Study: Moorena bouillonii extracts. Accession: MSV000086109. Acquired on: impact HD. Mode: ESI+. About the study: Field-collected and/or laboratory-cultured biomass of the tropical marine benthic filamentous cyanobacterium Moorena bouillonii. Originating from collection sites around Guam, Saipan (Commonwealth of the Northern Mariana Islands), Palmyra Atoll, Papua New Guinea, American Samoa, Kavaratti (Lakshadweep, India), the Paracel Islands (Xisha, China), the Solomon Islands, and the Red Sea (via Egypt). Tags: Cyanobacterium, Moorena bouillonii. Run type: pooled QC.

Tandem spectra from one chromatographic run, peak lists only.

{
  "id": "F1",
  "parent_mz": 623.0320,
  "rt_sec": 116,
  "productMz": [623.032,540.005,477.986,558.015,393.964,475.991,455.984,413.971,415.967,331.945,541.008,351.952,457.980,289.932],
  "rel": [1000,865,336,303,195,195,171,139,123,105,100,82,62,59]
}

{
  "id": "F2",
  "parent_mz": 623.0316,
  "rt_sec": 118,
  "productMz": [623.032,540.004,477.986,558.015,393.964,475.990,455.983,413.972,415.966,331.945,541.007,351.952,289.933,457.978],
  "rel": [1000,790,308,271,192,190,146,126,109,98,95,66,52,51]
}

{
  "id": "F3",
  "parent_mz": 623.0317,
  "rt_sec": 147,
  "productMz": [623.032,540.004,477.986,558.015,393.964,475.990,455.984,415.967,413.971,331.945,541.007,351.952,289.931,457.979],
  "rel": [1000,856,334,287,201,181,169,122,116,101,98,76,65,58]
}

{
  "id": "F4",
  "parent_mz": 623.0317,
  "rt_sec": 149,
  "productMz": [623.032,540.005,477.986,558.016,393.965,475.991,455.984,413.971,415.968,331.945,541.007,351.952,289.932,457.980],
  "rel": [1000,891,339,314,208,203,190,130,125,120,97,72,65,56]
}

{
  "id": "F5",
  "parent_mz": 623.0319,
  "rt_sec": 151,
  "productMz": [623.032,540.005,477.986,558.016,393.965,475.991,455.983,413.971,415.967,331.945,541.007,351.953,289.932,457.980],
  "rel": [1000,865,339,287,218,204,170,142,120,110,109,84,66,58]
}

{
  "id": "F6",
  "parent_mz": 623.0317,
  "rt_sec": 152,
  "productMz": [623.032,540.004,477.986,558.016,475.990,393.965,455.983,415.966,413.971,331.945,541.007,351.952,289.932,457.979],
  "rel": [1000,884,358,300,212,209,187,125,123,103,101,84,64,56]
}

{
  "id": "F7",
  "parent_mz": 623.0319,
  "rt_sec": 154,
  "productMz": [623.032,540.004,477.986,558.016,475.990,393.964,455.984,413.971,415.967,331.945,541.007,351.952,289.932,457.979],
  "rel": [1000,856,344,285,207,204,178,138,131,108,92,83,63,55]
}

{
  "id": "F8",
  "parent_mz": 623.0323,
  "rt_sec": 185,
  "productMz": [623.032,540.004,477.986,558.015,393.965,475.991,455.983,413.972,415.968,331.945,541.008,351.953,289.933,457.980],
  "rel": [1000,864,339,296,201,199,174,125,119,102,97,77,58,52]
}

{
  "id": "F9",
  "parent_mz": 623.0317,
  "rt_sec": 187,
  "productMz": [623.032,540.004,477.987,558.015,393.964,475.990,455.984,413.971,415.968,331.945,541.008,351.952,289.932,457.979],
  "rel": [1000,934,371,321,234,227,205,143,132,131,111,95,79,63]
}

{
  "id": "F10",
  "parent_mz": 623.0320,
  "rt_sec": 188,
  "productMz": [623.032,540.004,477.986,558.015,393.964,475.990,455.983,413.971,415.968,331.945,541.007,351.953,289.932,457.979],
  "rel": [1000,903,365,318,227,221,185,141,130,125,94,86,69,63]
}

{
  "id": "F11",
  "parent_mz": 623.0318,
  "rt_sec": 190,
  "productMz": [623.031,540.004,477.986,558.015,393.964,475.990,455.983,415.967,413.971,331.945,541.007,351.952,289.932,457.979],
  "rel": [1000,878,343,291,219,214,182,150,141,114,101,84,77,66]
}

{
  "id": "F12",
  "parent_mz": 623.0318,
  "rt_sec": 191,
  "productMz": [623.032,540.005,477.987,558.015,393.964,475.990,455.984,413.972,415.967,331.945,541.007,351.952,289.932,457.980],
  "rel": [1000,834,333,288,196,186,169,126,118,101,101,76,52,49]
}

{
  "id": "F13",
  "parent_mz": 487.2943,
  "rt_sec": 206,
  "productMz": [375.165,319.100,263.035,376.168,320.106,431.229,264.040,377.171,432.229,209.070],
  "rel": [1000,767,438,263,201,92,59,53,38,28]
}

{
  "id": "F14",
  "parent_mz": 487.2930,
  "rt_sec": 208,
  "productMz": [375.165,319.100,263.035,376.170,320.103,431.231,264.037,377.171],
  "rel": [1000,854,353,286,161,63,58,32]
}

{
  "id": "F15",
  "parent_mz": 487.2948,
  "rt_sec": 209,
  "productMz": [375.163,319.099,263.034,376.169,320.104,431.227,377.179],
  "rel": [1000,844,566,204,110,82,35]
}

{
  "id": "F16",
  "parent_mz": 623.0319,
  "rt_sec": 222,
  "productMz": [623.031,540.005,477.986,558.016,393.964,475.990,455.983,413.971,415.967,331.945,541.008,351.951,289.933,457.980],
  "rel": [1000,849,339,265,187,181,174,122,115,110,106,77,59,56]
}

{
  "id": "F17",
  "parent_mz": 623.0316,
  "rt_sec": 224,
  "productMz": [623.031,540.004,477.985,558.015,475.990,393.964,455.983,415.967,413.971,331.944,541.006,351.951,289.932,457.979],
  "rel": [1000,844,312,263,185,182,156,121,119,102,94,73,64,58]
}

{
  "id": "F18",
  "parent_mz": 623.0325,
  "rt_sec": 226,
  "productMz": [623.031,540.004,477.986,558.015,393.964,475.991,455.983,413.972,415.966,541.006,331.945,351.952,457.978,289.931],
  "rel": [1000,859,352,297,216,187,165,131,117,104,101,73,53,53]
}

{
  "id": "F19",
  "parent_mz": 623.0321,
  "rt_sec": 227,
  "productMz": [623.032,540.005,477.986,558.016,393.965,475.990,455.983,413.972,415.967,331.945,541.008,351.952,289.933,457.979],
  "rel": [1000,949,360,300,218,217,196,138,134,124,99,86,74,62]
}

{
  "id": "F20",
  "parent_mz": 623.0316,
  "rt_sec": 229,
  "productMz": [623.032,540.004,477.986,558.015,393.964,475.990,455.984,413.971,415.967,331.945,541.007,351.952,289.932,457.980],
  "rel": [1000,844,326,285,199,195,181,132,119,105,100,82,57,47]
}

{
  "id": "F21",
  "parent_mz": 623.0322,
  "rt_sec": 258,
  "productMz": [623.032,540.004,477.986,558.016,393.964,475.991,455.983,413.971,415.966,541.008,331.946,351.952,289.932,457.979],
  "rel": [1000,869,360,293,211,207,174,147,127,107,93,82,61,58]
}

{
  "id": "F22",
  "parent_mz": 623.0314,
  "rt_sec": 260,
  "productMz": [623.032,540.005,477.986,558.015,475.991,393.964,455.984,413.971,415.967,331.945,541.008,351.952,289.932,457.978],
  "rel": [1000,856,334,303,214,208,169,132,127,108,98,78,61,58]
}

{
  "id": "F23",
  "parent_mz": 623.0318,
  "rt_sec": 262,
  "productMz": [623.031,540.004,477.986,558.015,393.964,475.990,455.983,413.972,415.967,541.007,331.945,289.931,351.953,457.979],
  "rel": [1000,888,344,294,209,195,182,145,124,102,101,73,71,60]
}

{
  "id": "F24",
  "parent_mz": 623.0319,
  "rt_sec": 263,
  "productMz": [623.032,540.005,477.986,558.016,475.991,393.965,455.984,415.967,413.972,331.944,541.007,351.952,289.932,457.980],
  "rel": [1000,855,334,289,203,201,175,126,118,109,102,72,68,57]
}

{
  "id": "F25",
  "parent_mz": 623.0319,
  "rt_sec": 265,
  "productMz": [623.032,540.004,477.986,558.015,393.964,475.990,455.984,413.972,415.967,331.945,541.006,351.952,289.932,457.980],
  "rel": [1000,850,341,272,190,188,170,119,118,106,102,71,59,51]
}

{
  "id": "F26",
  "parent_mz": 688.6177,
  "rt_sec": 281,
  "productMz": [688.617,169.044,406.329],
  "rel": [1000,45,36]
}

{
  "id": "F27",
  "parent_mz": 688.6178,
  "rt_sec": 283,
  "productMz": [688.620,227.108,600.532],
  "rel": [1000,68,52]
}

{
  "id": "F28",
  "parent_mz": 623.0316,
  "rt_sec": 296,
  "productMz": [623.032,540.004,477.986,558.015,393.964,475.991,455.982,413.972,415.967,331.945,541.009,351.952,289.933,457.980],
  "rel": [1000,876,357,289,218,212,181,143,134,116,107,78,73,59]
}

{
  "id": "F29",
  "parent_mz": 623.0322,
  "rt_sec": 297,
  "productMz": [623.032,540.004,477.986,558.015,393.964,475.991,455.984,413.971,415.968,331.945,541.007,351.952,289.932,457.979],
  "rel": [1000,855,356,293,197,190,165,138,124,111,99,82,63,55]
}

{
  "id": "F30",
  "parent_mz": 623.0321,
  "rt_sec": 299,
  "productMz": [623.032,540.005,477.986,558.015,393.965,475.991,455.983,415.968,413.971,331.945,541.007,351.952,289.933,457.980],
  "rel": [1000,860,351,292,228,213,169,135,134,109,107,81,67,60]
}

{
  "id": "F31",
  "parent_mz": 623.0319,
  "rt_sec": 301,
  "productMz": [623.032,540.004,477.986,558.015,393.964,475.990,455.984,413.972,415.967,331.945,541.007,351.951,289.932,457.980],
  "rel": [1000,879,345,318,204,197,176,157,131,104,92,80,67,59]
}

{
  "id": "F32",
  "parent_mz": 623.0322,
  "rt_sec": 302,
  "productMz": [623.032,540.005,477.986,558.016,393.964,475.990,455.983,413.971,415.968,331.945,541.008,351.952,457.979,289.932],
  "rel": [1000,881,344,302,195,194,174,127,118,106,101,71,63,55]
}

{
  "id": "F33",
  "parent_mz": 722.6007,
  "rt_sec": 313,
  "productMz": [722.602,259.100,104.032,197.062],
  "rel": [1000,71,61,50]
}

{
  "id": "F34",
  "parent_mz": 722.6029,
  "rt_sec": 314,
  "productMz": [722.601,105.042,600.525,675.200,607.396],
  "rel": [1000,100,70,56,54]
}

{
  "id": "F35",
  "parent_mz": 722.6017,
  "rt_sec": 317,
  "productMz": [722.601,105.043,600.534,719.730,720.740,601.536,137.073],
  "rel": [1000,174,83,62,59,53,46]
}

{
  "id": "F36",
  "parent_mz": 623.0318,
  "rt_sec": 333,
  "productMz": [623.032,540.004,477.986,558.015,393.965,475.990,455.984,413.972,415.967,331.944,541.007,351.952,289.932,457.980],
  "rel": [1000,971,376,335,244,223,192,164,133,112,112,93,72,56]
}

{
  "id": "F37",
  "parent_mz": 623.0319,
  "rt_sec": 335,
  "productMz": [623.032,540.004,477.986,558.015,393.964,475.991,455.984,413.971,415.967,541.007,331.945,351.952,457.978,289.931],
  "rel": [1000,882,354,282,208,202,168,134,120,98,98,86,61,59]
}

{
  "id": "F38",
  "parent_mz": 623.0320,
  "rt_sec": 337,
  "productMz": [623.032,540.004,477.986,558.015,475.990,455.983,393.964,415.967,413.972,331.945,541.007,351.953,289.932,457.980],
  "rel": [1000,938,367,311,228,221,216,148,144,117,105,99,77,74]
}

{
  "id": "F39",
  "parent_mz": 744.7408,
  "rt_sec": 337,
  "productMz": [744.740,742.731,741.730,80.915,709.383,656.640],
  "rel": [1000,278,216,60,56,55]
}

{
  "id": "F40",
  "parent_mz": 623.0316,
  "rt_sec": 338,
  "productMz": [623.032,540.004,477.986,558.016,393.964,475.990,455.984,415.967,413.971,331.945,541.007,351.953,289.932,457.979],
  "rel": [1000,891,355,324,231,215,178,136,129,113,101,83,63,60]
}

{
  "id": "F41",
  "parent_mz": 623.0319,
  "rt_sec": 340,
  "productMz": [623.032,540.005,477.986,558.015,393.964,475.990,455.984,413.972,415.968,331.944,541.007,351.951,289.931,457.978],
  "rel": [1000,860,315,270,201,194,170,132,125,108,100,80,58,54]
}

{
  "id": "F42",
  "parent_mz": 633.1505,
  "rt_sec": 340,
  "productMz": [633.153,357.061,356.067,281.040,223.047,355.057,299.047,286.995,373.094,284.999,225.040,224.047,299.074,300.047],
  "rel": [1000,135,72,64,63,54,51,49,48,48,46,45,44,44]
}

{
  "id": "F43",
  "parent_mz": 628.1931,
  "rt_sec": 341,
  "productMz": [355.061,223.048,625.037,284.998,359.020,299.052,356.060,357.060,371.094,285.998,167.034,373.092,281.038,300.051],
  "rel": [1000,553,513,320,312,308,274,233,170,149,141,136,134,123]
}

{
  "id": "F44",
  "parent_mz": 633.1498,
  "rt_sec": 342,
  "productMz": [633.148,357.061,356.061,355.061,299.052,361.016,73.015,224.056,358.066,362.019,371.091,223.047,286.000,283.037],
  "rel": [1000,114,89,79,57,47,44,39,39,37,33,33,33,31]
}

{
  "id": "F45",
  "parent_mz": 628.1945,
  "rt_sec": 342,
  "productMz": [355.062,223.048,356.063,299.051,284.999,625.041,225.028,357.058,281.039,359.020,371.094,285.997,360.022,224.050],
  "rel": [1000,559,500,480,367,350,216,208,177,166,164,156,154,135]
}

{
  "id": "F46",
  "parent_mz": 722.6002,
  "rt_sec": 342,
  "productMz": [722.600,600.531,104.033,105.041,259.099,275.267,95.058,441.295],
  "rel": [1000,96,87,70,42,33,31,30]
}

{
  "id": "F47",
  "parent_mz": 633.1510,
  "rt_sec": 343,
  "productMz": [633.150,357.060,225.040,355.060,356.061,299.058,284.997,301.047,224.047,361.020,223.048,286.999,167.033,359.023],
  "rel": [1000,180,94,88,87,70,67,56,52,50,47,46,38,34]
}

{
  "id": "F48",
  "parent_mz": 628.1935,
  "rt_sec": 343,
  "productMz": [355.061,223.048,299.051,284.997,356.064,225.027,625.037,359.021,357.058,371.095,281.040,266.985,300.050,360.019],
  "rel": [1000,599,526,346,298,251,220,208,194,134,132,129,103,103]
}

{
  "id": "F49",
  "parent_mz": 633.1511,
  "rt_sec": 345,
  "productMz": [633.150,223.047,357.061,284.999,355.064,286.996,361.019,300.050,356.065,73.014,301.049,285.997,299.052,283.033],
  "rel": [1000,94,90,83,72,50,44,43,41,41,39,35,33,31]
}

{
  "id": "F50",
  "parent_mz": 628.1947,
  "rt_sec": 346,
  "productMz": [355.062,299.050,356.063,284.997,223.047,625.037,359.023,225.027,357.061,371.092,266.986,300.050,286.000,341.010],
  "rel": [1000,604,570,470,440,322,304,284,284,204,163,152,147,145]
}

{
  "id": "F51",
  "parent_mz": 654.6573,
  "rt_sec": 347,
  "productMz": [654.659,123.015],
  "rel": [1000,54]
}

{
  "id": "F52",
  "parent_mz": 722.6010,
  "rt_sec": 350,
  "productMz": [722.604,105.041,602.523,720.736,719.728,600.525,104.034,720.386],
  "rel": [1000,120,45,43,40,37,34,29]
}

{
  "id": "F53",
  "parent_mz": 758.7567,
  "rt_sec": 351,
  "productMz": [758.756,756.739,755.756,641.618,756.663,755.709,105.045],
  "rel": [1000,134,117,115,57,54,53]
}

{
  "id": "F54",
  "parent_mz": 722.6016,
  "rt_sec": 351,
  "productMz": [722.604,105.041,104.033,719.734,600.527,720.727,602.532,601.532],
  "rel": [1000,118,50,49,42,42,34,27]
}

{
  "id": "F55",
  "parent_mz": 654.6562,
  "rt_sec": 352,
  "productMz": [654.655,573.289,109.075,652.679],
  "rel": [1000,49,45,45]
}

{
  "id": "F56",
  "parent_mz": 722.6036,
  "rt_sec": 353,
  "productMz": [722.602,105.040,600.527,720.731,601.521,719.726,109.073,719.568,537.485,259.101,242.834,602.523,621.442],
  "rel": [1000,126,94,56,43,34,31,30,29,28,27,26,24]
}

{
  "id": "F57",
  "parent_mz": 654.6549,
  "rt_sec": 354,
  "productMz": [654.652,134.075,652.655,633.318,651.316,573.285,177.132,123.015],
  "rel": [1000,66,65,53,51,48,45,43]
}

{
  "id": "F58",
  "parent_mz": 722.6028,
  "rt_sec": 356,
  "productMz": [722.604,104.034,600.525,105.042,602.534,719.713,350.372,111.055],
  "rel": [1000,70,52,52,38,30,27,24]
}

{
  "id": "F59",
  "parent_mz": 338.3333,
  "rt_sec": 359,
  "productMz": [83.055,121.075,135.093,97.072,149.110,338.331,114.065,97.036,95.056,111.090,109.074,107.058,256.251,100.047],
  "rel": [1000,830,822,789,779,771,655,646,629,562,553,548,547,503]
}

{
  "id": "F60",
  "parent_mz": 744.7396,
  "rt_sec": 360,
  "productMz": [744.743,741.732,742.735,709.376,655.644,627.605,558.028,611.650,123.015],
  "rel": [1000,392,214,86,71,49,43,41,39]
}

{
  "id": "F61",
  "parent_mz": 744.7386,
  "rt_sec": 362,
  "productMz": [744.741,742.725,741.729,655.642,656.637,709.385,311.342],
  "rel": [1000,264,218,64,62,45,41]
}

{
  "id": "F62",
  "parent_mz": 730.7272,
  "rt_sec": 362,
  "productMz": [730.728,728.726,727.720,641.623,642.633,105.040,463.259,195.078],
  "rel": [1000,262,250,99,85,65,61,53]
}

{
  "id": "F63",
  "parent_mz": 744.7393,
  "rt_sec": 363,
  "productMz": [744.739,742.740,741.723,655.637,709.374,117.043],
  "rel": [1000,240,203,120,42,36]
}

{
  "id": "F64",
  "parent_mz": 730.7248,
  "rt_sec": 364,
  "productMz": [730.725,728.726,727.711,641.625,642.630,727.788,184.868,123.016,728.656],
  "rel": [1000,201,157,116,111,87,55,50,47]
}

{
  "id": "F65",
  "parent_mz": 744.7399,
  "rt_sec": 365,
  "productMz": [744.740,741.728,742.733,709.386,209.062,655.638,656.630,295.138,742.665,664.029],
  "rel": [1000,191,178,61,45,43,42,38,36,34]
}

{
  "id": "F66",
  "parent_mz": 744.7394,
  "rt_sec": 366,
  "productMz": [744.741,742.736,741.728,655.637,709.379,682.711,742.595],
  "rel": [1000,221,205,83,75,51,46]
}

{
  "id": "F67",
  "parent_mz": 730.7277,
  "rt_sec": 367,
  "productMz": [730.726,727.714,728.717,641.623,612.652,263.156,372.351],
  "rel": [1000,289,261,130,53,52,51]
}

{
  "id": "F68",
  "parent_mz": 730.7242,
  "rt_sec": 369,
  "productMz": [730.726,727.719,728.725,641.620,642.622,612.670,726.712,727.596],
  "rel": [1000,245,198,113,47,42,42,37]
}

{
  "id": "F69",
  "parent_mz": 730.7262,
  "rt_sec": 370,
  "productMz": [730.726,727.724,728.729,641.634,642.624,447.436,119.060],
  "rel": [1000,271,175,79,47,42,42]
}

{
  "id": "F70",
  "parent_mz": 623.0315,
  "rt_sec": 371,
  "productMz": [623.031,540.004,477.986,558.015,475.990,393.963,455.983,415.967,413.971,331.945,541.008,351.952,289.931,457.980],
  "rel": [1000,925,327,302,210,209,198,131,127,114,109,87,63,61]
}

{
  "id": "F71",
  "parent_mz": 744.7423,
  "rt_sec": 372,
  "productMz": [744.737,742.729,741.732,655.640,656.642,709.385,253.094],
  "rel": [1000,363,244,83,76,74,43]
}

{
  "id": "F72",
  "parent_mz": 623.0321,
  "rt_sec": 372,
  "productMz": [623.031,540.004,477.986,558.014,475.990,393.965,455.984,413.971,415.966,541.008,331.944,351.952,289.932,457.979],
  "rel": [1000,823,327,277,192,180,168,116,114,98,93,69,62,50]
}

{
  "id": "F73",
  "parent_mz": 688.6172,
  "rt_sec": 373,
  "productMz": [688.617,600.524,618.533,155.028,406.316,168.037,169.046,602.527,225.111,601.527,294.184,619.541,330.307,685.432],
  "rel": [1000,45,26,20,20,19,19,18,18,16,14,13,13,12]
}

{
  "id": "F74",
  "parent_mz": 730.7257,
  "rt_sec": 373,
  "productMz": [730.727,727.722,728.712,641.623,727.581,611.644,463.500,642.624],
  "rel": [1000,257,253,127,55,47,44,44]
}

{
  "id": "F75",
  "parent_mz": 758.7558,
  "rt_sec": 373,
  "productMz": [758.755,756.747,755.740,137.032,299.048,641.611,359.023,640.689,754.733,755.675],
  "rel": [1000,159,121,95,87,79,56,55,54,52]
}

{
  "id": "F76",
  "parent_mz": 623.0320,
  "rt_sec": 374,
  "productMz": [623.032,540.004,477.986,558.016,393.964,475.990,455.984,413.972,415.966,541.007,331.945,351.952,289.931,457.981],
  "rel": [1000,816,308,273,187,180,153,114,113,92,87,74,57,48]
}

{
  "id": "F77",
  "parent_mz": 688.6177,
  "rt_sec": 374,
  "productMz": [688.617,618.536,600.528,169.044,406.321,602.525,155.027,225.111,168.035,685.439,355.064,686.443,601.538,619.546],
  "rel": [1000,40,37,21,19,19,18,18,17,12,12,11,10,9]
}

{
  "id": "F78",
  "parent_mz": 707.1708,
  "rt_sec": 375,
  "productMz": [707.168,357.059,703.697,704.634,355.062,705.647,301.045,356.063,223.049,361.018,373.097,705.557,225.042,300.054],
  "rel": [1000,162,134,128,97,88,81,74,58,57,50,46,44,44]
}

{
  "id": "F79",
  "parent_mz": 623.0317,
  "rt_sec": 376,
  "productMz": [623.032,540.004,477.986,558.016,475.990,393.964,455.983,413.971,415.966,331.945,541.008,351.951,289.932,457.979],
  "rel": [1000,920,349,296,208,206,174,120,116,114,99,77,73,57]
}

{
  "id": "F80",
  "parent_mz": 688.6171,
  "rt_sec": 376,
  "productMz": [688.618,600.531,168.038,618.542,406.324,169.045,602.533,619.543,359.019,601.536,330.306,227.109,620.543,225.111],
  "rel": [1000,27,26,25,23,20,17,16,15,14,13,13,12,12]
}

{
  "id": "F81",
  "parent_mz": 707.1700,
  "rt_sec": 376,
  "productMz": [707.170,355.063,357.061,704.637,703.696,356.063,704.699,223.047,359.019,285.001,360.019,300.050,301.049,224.048],
  "rel": [1000,130,102,72,67,63,53,50,40,39,38,36,36,32]
}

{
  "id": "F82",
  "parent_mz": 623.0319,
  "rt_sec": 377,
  "productMz": [623.032,540.005,477.987,558.016,393.965,475.991,455.984,415.967,413.972,541.007,331.945,351.952,289.931,457.980],
  "rel": [1000,822,306,269,188,177,160,123,119,100,90,74,50,50]
}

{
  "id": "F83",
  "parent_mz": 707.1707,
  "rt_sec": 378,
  "productMz": [707.170,357.061,355.062,356.062,703.697,223.049,360.026,431.082,358.060,301.051,704.630,704.703,359.021,300.050],
  "rel": [1000,99,97,91,64,48,47,46,45,44,44,43,40,38]
}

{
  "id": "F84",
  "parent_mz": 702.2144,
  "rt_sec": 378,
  "productMz": [355.064,359.019,299.052,223.047,356.064,371.096,284.997,429.081,225.027,357.060,167.034,360.020,430.083,149.022],
  "rel": [1000,537,533,388,328,273,244,216,207,203,198,145,139,132]
}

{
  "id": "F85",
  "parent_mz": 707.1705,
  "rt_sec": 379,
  "productMz": [707.170,357.062,355.061,223.048,703.697,356.064,301.049,361.015,704.639,360.022,359.024,299.060,704.703,286.994],
  "rel": [1000,118,85,65,65,62,55,53,53,49,48,47,46,43]
}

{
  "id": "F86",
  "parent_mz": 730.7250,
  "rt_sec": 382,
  "productMz": [730.726,728.718,727.718,641.618,611.647,728.586,727.645,642.624,726.710,728.630],
  "rel": [1000,349,248,124,55,52,48,48,40,37]
}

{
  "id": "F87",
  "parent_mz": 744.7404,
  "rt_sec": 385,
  "productMz": [744.742,742.737,741.736,709.379,655.649,656.646,664.044,309.122,95.059],
  "rel": [1000,248,177,82,73,67,44,39,29]
}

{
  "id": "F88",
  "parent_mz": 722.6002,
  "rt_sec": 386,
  "productMz": [722.601,105.042,719.725,720.731,601.524,104.034,600.525,719.579,719.533,107.940,685.432,207.145,602.529,137.034],
  "rel": [1000,126,84,84,75,74,65,55,46,40,39,37,37,30]
}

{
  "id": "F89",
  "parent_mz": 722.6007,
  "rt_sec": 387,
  "productMz": [722.600,720.746,600.529,105.043,719.726,602.526,598.638,184.871,259.097,261.099,601.518,123.017,558.306],
  "rel": [1000,90,71,67,57,41,40,39,37,35,33,29,26]
}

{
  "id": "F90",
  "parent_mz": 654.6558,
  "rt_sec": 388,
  "productMz": [654.657,652.681,135.079,123.017,652.490,372.359,295.141,402.367,134.072],
  "rel": [1000,71,50,48,44,43,38,36,35]
}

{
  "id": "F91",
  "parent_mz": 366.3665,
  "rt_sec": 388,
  "productMz": [284.284,285.288,366.367,184.867,137.035,163.123,166.108,237.096],
  "rel": [1000,273,244,114,53,51,51,48]
}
